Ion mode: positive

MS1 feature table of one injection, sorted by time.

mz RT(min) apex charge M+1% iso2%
130.969 0.07 4.9e1 - - -
128.954 0.12 3.2e1 - - -
112.958 0.15 1.9e1 - - -
128.956 0.19 4.4e1 - - -
186.956 0.20 2.7e1 - - -
143.965 0.29 2.6e1 - - -
142.966 0.32 1.7e1 - - -
186.955 0.36 2.8e1 - - -
145.932 0.39 2.1e1 - - -
158.000 0.40 1.9e1 - - -
113.968 0.42 4.9e1 - - -
112.957 0.42 1.5e1 - - -
130.970 0.43 4.2e1 - - -
186.954 0.43 1.9e1 - - -
117.941 0.43 1.8e1 - - -
143.964 0.46 2.2e1 - - -
128.954 0.49 4.1e1 - - -
143.956 0.51 2.6e1 - - -
186.958 0.51 2.5e1 - - -
145.937 0.51 2.0e1 - - -
158.963 0.52 6.8e1 - - -
145.933 0.56 1.8e1 - - -
143.960 0.62 2.3e1 - - -
117.938 0.63 2.4e1 - - -
142.965 0.65 1.6e1 - - -
146.168 0.68 5.0e1 - - -
756.786 0.70 7.0e1 - - -
752.797 0.70 3.6e1 - - -
684.772 0.70 3.0e1 - - -
267.910 0.70 1.7e1 - - -
113.018 0.70 1.5e1 - - -
527.844 0.71 8.7e1 - - -
555.816 0.71 8.3e1 - - -
441.848 0.71 8.0e1 - - -
525.866 0.71 7.9e1 - - -
755.781 0.71 7.3e1 - - -
584.844 0.71 6.6e1 - - -
100.030 0.71 6.4e1 - - -
528.851 0.71 6.4e1 - - -
870.752 0.71 5.4e1 - - -
110.320 0.71 5.3e1 - - -
482.830 0.71 5.0e1 - - -
133.002 0.71 4.7e1 - - -
110.683 0.71 4.1e1 - - -
569.807 0.71 4.1e1 - - -
783.762 0.71 3.9e1 - - -
698.812 0.71 3.8e1 - - -
117.950 0.71 3.7e1 - - -
115.994 0.71 3.6e1 - - -
724.805 0.71 3.6e1 - - -
900.717 0.71 3.4e1 - - -
105.009 0.71 3.0e1 - - -
942.689 0.71 2.6e1 - - -
911.740 0.71 1.9e1 - - -
412.901 0.72 8.4e1 - - -
215.911 0.72 7.9e1 - - -
557.822 0.72 7.8e1 - - -
296.932 0.72 7.7e1 - - -
614.832 0.72 7.7e1 - - -
450.876 0.72 7.4e1 - - -
556.816 0.72 7.0e1 - - -
481.818 0.72 6.5e1 - - -
416.849 0.72 6.3e1 - - -
496.876 0.72 6.1e1 - - -
583.848 0.72 5.7e1 - - -
754.800 0.72 5.4e1 - - -
443.848 0.72 5.2e1 - - -
558.802 0.72 5.0e1 - - -
901.706 0.72 4.7e1 - - -
297.928 0.72 4.5e1 - - -
417.850 0.72 4.1e1 - - -
110.266 0.72 3.1e1 - - -
814.732 0.72 2.9e1 - - -
680.774 0.72 2.9e1 - - -
369.857 0.72 2.7e1 - - -
599.775 0.72 2.7e1 - - -
699.794 0.72 2.7e1 - - -
885.219 0.72 2.6e1 - - -
116.991 0.72 2.6e1 - - -
110.550 0.72 1.9e1 - - -
828.240 0.72 1.8e1 - - -
785.741 0.73 4.7e1 - - -
704.734 0.73 4.3e1 - - -
367.861 0.73 3.6e1 - - -
149.957 0.73 2.5e1 - - -
654.791 0.73 1.9e1 - - -
668.719 0.73 1.5e1 - - -
301.886 0.74 5.8e1 - - -
123.043 0.74 5.3e1 - - -
152.037 0.74 3.4e1 - - -
637.764 0.74 2.2e1 - - -
469.882 0.74 2.1e1 - - -
276.859 0.77 6.2e1 - - -
350.756 0.84 3.5e1 - - -
131.056 0.85 8.5e1 - - -
120.068 0.85 7.2e1 - - -
223.967 0.85 5.7e1 - - -
214.053 0.85 6.0e1 - - -
388.884 0.85 5.8e1 - - -
298.977 0.85 4.9e1 - - -
177.061 0.86 5.5e1 - - -
291.115 0.86 3.1e1 - - -
120.070 0.90 4.1e1 - - -
351.051 0.90 3.2e1 - - -
193.067 0.91 5.4e1 - - -
157.011 0.92 2.7e1 - - -
217.124 0.93 8.7e1 - - -
163.059 0.93 8.5e1 - - -
690.132 0.93 7.2e1 - - -
514.091 0.93 7.1e1 - - -
1209.245 0.93 6.7e1 - - -
337.067 0.93 5.3e1 - - -
204.081 0.93 5.0e1 - - -
109.033 0.93 4.5e1 - - -
115.042 0.93 3.8e1 - - -
261.026 0.94 8.3e1 - - -
1749.347 0.94 8.1e1 - - -
136.064 0.94 7.8e1 - - -
174.075 0.94 7.6e1 - - -
366.094 0.94 7.5e1 - - -
364.045 0.94 7.4e1 - - -
326.100 0.94 7.1e1 - - -
1578.337 0.94 6.6e1 - - -
820.183 0.94 6.5e1 - - -
146.092 0.94 6.4e1 - - -
504.171 0.94 6.2e1 - - -
835.698 0.94 5.3e1 - - -
1409.289 0.94 5.3e1 - - -
360.127 0.94 2.3e1 - - -
738.091 0.95 7.5e1 1 73 -
133.062 0.95 5.1e1 - - -
381.525 0.95 4.8e1 - - -
697.156 0.95 3.8e1 - - -
106.052 0.95 2.6e1 - - -
1543.190 0.96 7.3e1 - - -
1139.145 0.96 5.9e1 - - -
396.014 0.96 4.9e1 - - -
805.117 0.96 7.0e1 - - -
499.079 0.96 5.9e1 - - -
1241.081 0.96 3.6e1 - - -
807.118 0.96 3.3e1 - - -
1140.131 0.96 2.6e1 - - -
1202.129 0.97 3.6e1 - - -
304.134 0.97 2.6e1 - - -
258.106 0.98 1.7e1 - - -
314.960 0.98 1.5e1 - - -
797.061 0.99 8.1e1 - - -
1139.127 0.99 3.4e1 - - -
169.014 0.99 3.3e1 - - -
800.068 0.99 1.8e1 - - -
517.972 1.00 3.1e1 - - -
1240.068 1.00 3.0e1 - - -
222.938 1.00 2.5e1 - - -
518.975 1.01 4.2e1 - - -
776.059 1.01 3.8e1 - - -
138.055 1.01 3.4e1 - - -
1240.110 1.01 2.7e1 - - -
558.050 1.01 1.8e1 - - -
105.117 1.02 1.6e1 - - -
456.975 1.03 2.7e1 - - -
210.938 1.03 1.8e1 - - -
463.038 1.04 3.5e1 - - -
508.998 1.04 2.4e1 - - -
397.019 1.04 2.4e1 - - -
837.059 1.05 4.7e1 - - -
275.983 1.05 3.6e1 - - -
145.053 1.05 2.9e1 - - -
230.989 1.05 2.8e1 - - -
335.053 1.05 2.7e1 - - -
354.086 1.05 2.6e1 - - -
525.125 1.05 2.5e1 - - -
541.107 1.05 1.5e1 - - -
123.049 1.06 3.7e1 - - -
106.054 1.07 2.1e1 - - -
127.041 1.07 4.9e1 - - -
454.975 1.07 1.9e1 - - -
493.978 1.08 1.7e1 - - -
143.035 1.08 1.7e1 - - -
304.138 1.11 1.7e1 - - -
134.050 1.12 4.2e1 - - -
367.979 1.13 1.6e1 - - -
143.040 1.13 1.6e1 - - -
490.153 1.14 3.6e1 - - -
321.947 1.14 2.5e1 - - -
205.945 1.14 1.9e1 - - -
127.044 1.15 3.2e1 - - -
242.982 1.17 2.8e1 - - -
113.968 1.17 1.9e1 - - -
165.054 1.18 4.1e1 - - -
588.022 1.18 2.5e1 - - -
384.053 1.18 1.9e1 - - -
275.984 1.18 3.3e1 - - -
118.088 1.18 2.8e1 - - -
141.963 1.18 1.8e1 - - -
189.035 1.19 2.7e1 - - -
524.159 1.19 1.5e1 - - -
277.023 1.20 5.4e1 - - -
543.094 1.21 6.1e1 - - -
127.043 1.21 3.7e1 - - -
134.047 1.21 3.6e1 - - -
230.985 1.22 4.1e1 - - -
133.054 1.22 2.5e1 - - -
143.036 1.23 2.0e1 - - -
111.014 1.23 1.7e1 - - -
391.962 1.23 1.5e1 - - -
325.026 1.23 6.2e1 - - -
139.002 1.23 4.0e1 - - -
115.044 1.24 2.7e1 - - -
837.060 1.24 2.0e1 - - -
738.089 1.24 1.9e1 - - -
141.957 1.24 1.9e1 - - -
589.028 1.25 3.6e1 1 42 -
277.019 1.26 5.1e1 - - -
247.031 1.26 2.8e1 - - -
189.040 1.29 2.2e1 - - -
128.952 1.29 1.8e1 - - -
242.985 1.29 1.6e1 - - -
514.090 1.30 6.2e1 - - -
174.072 1.30 3.4e1 - - -
460.173 1.31 6.4e1 1 25 -
152.057 1.32 6.3e1 - - -
157.015 1.32 4.7e1 - - -
101.028 1.32 1.5e1 - - -
136.062 1.33 8.2e1 - - -
744.030 1.33 3.0e1 - - -
112.056 1.33 2.9e1 - - -
148.063 1.34 6.0e1 - - -
124.043 1.34 4.9e1 - - -
439.993 1.34 2.2e1 - - -
382.064 1.34 5.2e1 - - -
189.037 1.34 3.0e1 - - -
427.003 1.34 1.5e1 - - -
129.024 1.35 7.6e1 - - -
185.005 1.35 7.1e1 - - -
111.011 1.35 3.1e1 - - -
544.036 1.35 2.4e1 - - -
230.987 1.36 3.6e1 - - -
589.023 1.36 3.2e1 - - -
134.045 1.36 2.1e1 - - -
365.082 1.37 3.9e1 - - -
169.015 1.38 2.1e1 - - -
147.076 1.40 2.4e1 - - -
275.980 1.42 1.9e1 - - -
123.048 1.43 6.9e1 - - -
365.080 1.43 2.3e1 - - -
544.033 1.43 2.0e1 - - -
130.974 1.43 1.6e1 - - -
157.010 1.45 4.7e1 - - -
141.962 1.45 2.8e1 - - -
115.044 1.46 1.9e1 - - -
307.064 1.46 1.9e1 - - -
118.090 1.47 1.9e1 - - -
134.052 1.47 1.6e1 - - -
364.033 1.48 1.9e1 - - -
148.060 1.49 5.5e1 1 11 -
125.026 1.49 4.7e1 - - -
189.033 1.49 2.1e1 - - -
143.033 1.50 7.0e1 - - -
113.028 1.50 6.5e1 - - -
141.020 1.50 5.3e1 - - -
451.958 1.50 2.1e1 - - -
165.053 1.51 8.1e1 - - -
227.014 1.51 3.8e1 - - -
228.042 1.51 2.8e1 - - -
147.034 1.51 5.9e1 - - -
436.953 1.51 1.7e1 - - -
130.019 1.51 1.5e1 - - -
175.022 1.52 5.4e1 - - -
248.024 1.52 4.8e1 - - -
431.925 1.52 2.1e1 - - -
436.963 1.52 1.9e1 - - -
263.949 1.53 3.6e1 - - -
589.024 1.53 3.5e1 - - -
187.108 1.53 2.3e1 - - -
673.127 1.54 5.2e1 - - -
293.566 1.54 2.6e1 - - -
588.014 1.54 2.2e1 - - -
165.055 1.55 8.3e1 - - -
229.147 1.55 7.3e1 - - -
127.045 1.55 1.5e1 - - -
104.111 1.56 3.6e1 - - -
335.926 1.56 2.4e1 - - -
188.088 1.56 2.3e1 - - -
189.038 1.57 1.6e1 - - -
113.032 1.60 1.6e1 - - -
275.980 1.61 2.1e1 - - -
228.959 1.62 3.9e1 - - -
158.965 1.64 3.3e1 - - -
396.015 1.65 1.7e1 - - -
365.082 1.66 1.7e1 - - -
147.047 1.66 1.5e1 - - -
143.959 1.70 1.8e1 - - -
124.055 1.71 2.0e1 - - -
139.006 1.71 1.8e1 - - -
524.160 1.73 2.7e1 - - -
141.961 1.76 5.2e1 - - -
152.058 1.76 1.5e1 - - -
348.053 1.78 3.8e1 - - -
121.069 1.79 3.6e1 - - -
556.097 1.80 8.3e1 - - -
696.028 1.81 7.2e1 1 35 -
278.557 1.81 6.1e1 - - -
538.085 1.81 5.7e1 - - -
158.963 1.81 4.7e1 - - -
313.556 1.82 3.2e1 - - -
113.038 1.84 7.2e1 - - -
524.163 1.87 3.5e1 - - -
241.148 1.88 7.6e1 - - -
538.090 1.88 6.4e1 - - -
298.552 1.88 6.2e1 - - -
667.029 1.88 4.7e1 - - -
616.122 1.88 4.6e1 - - -
275.554 1.88 4.5e1 - - -
189.955 1.88 3.7e1 - - -
213.974 1.88 3.4e1 - - -
269.555 1.88 2.9e1 - - -
261.008 1.88 2.7e1 - - -
356.065 1.88 2.3e1 - - -
245.056 1.88 2.2e1 - - -
637.073 1.88 1.6e1 - - -
290.969 1.89 4.6e1 - - -
119.052 1.89 4.3e1 - - -
275.009 1.89 3.7e1 - - -
189.950 1.89 3.5e1 - - -
814.186 1.89 2.6e1 - - -
152.057 1.89 5.4e1 - - -
535.147 1.89 2.1e1 - - -
142.050 1.90 4.3e1 - - -
217.951 1.90 3.9e1 - - -
221.089 1.90 1.9e1 - - -
189.123 1.91 3.7e1 - - -
316.063 1.91 2.1e1 - - -
159.033 1.92 2.5e1 - - -
260.154 1.97 4.2e1 - - -
128.955 1.98 2.5e1 - - -
158.961 2.00 5.7e1 - - -
219.130 2.00 3.8e1 - - -
130.969 2.00 3.6e1 - - -
233.137 2.01 3.3e1 - - -
116.070 2.03 2.7e1 - - -
288.190 2.03 2.6e1 - - -
133.107 2.04 7.7e1 1 9 -
116.075 2.04 2.6e1 - - -
239.097 2.09 3.1e1 - - -
158.004 2.11 2.6e1 - - -
184.057 2.11 5.0e1 - - -
166.086 2.14 1.7e1 - - -
460.155 2.15 1.5e1 - - -
241.146 2.16 3.3e1 - - -
143.037 2.18 2.0e1 - - -
574.097 2.18 1.5e1 - - -
208.059 2.19 2.1e1 - - -
203.077 2.20 2.9e1 - - -
481.074 2.20 2.4e1 - - -
189.122 2.23 1.5e1 - - -
203.137 2.27 8.3e1 - - -
538.090 2.29 6.1e1 - - -
158.002 2.29 3.2e1 - - -
464.054 2.30 2.3e1 - - -
109.032 2.30 1.7e1 - - -
141.057 2.31 2.4e1 - - -
140.051 2.31 1.9e1 - - -
120.082 2.33 1.5e1 - - -
158.962 2.33 6.8e1 - - -
283.112 2.33 5.8e1 - - -
130.969 2.35 4.5e1 - - -
314.166 2.36 3.9e1 - - -
215.135 2.36 2.7e1 - - -
271.059 2.38 2.4e1 - - -
217.148 2.38 7.4e1 - - -
162.025 2.39 1.7e1 - - -
179.049 2.40 3.7e1 - - -
305.104 2.41 6.5e1 - - -
130.972 2.41 3.6e1 - - -
111.026 2.42 2.1e1 - - -
102.017 2.42 1.5e1 - - -
113.968 2.43 5.4e1 - - -
169.048 2.45 1.9e1 - - -
114.972 2.46 1.5e1 - - -
111.022 2.47 1.8e1 - - -
130.969 2.49 4.6e1 - - -
116.072 2.50 2.9e1 - - -
349.976 2.50 2.3e1 - - -
113.968 2.52 4.9e1 - - -
103.057 2.55 3.2e1 - - -
168.088 2.55 1.9e1 - - -
107.053 2.55 1.8e1 - - -
149.057 2.55 4.1e1 - - -
745.310 2.56 4.7e1 1 38 -
379.137 2.58 4.1e1 - - -
137.062 2.59 3.7e1 - - -
311.108 2.59 3.0e1 - - -
111.022 2.60 2.1e1 - - -
338.088 2.60 4.1e1 - - -
368.083 2.61 6.2e1 - - -
332.162 2.61 2.8e1 - - -
186.952 2.62 1.7e1 - - -
200.139 2.63 1.6e1 - - -
308.080 2.64 8.6e1 - - -
155.035 2.64 3.9e1 - - -
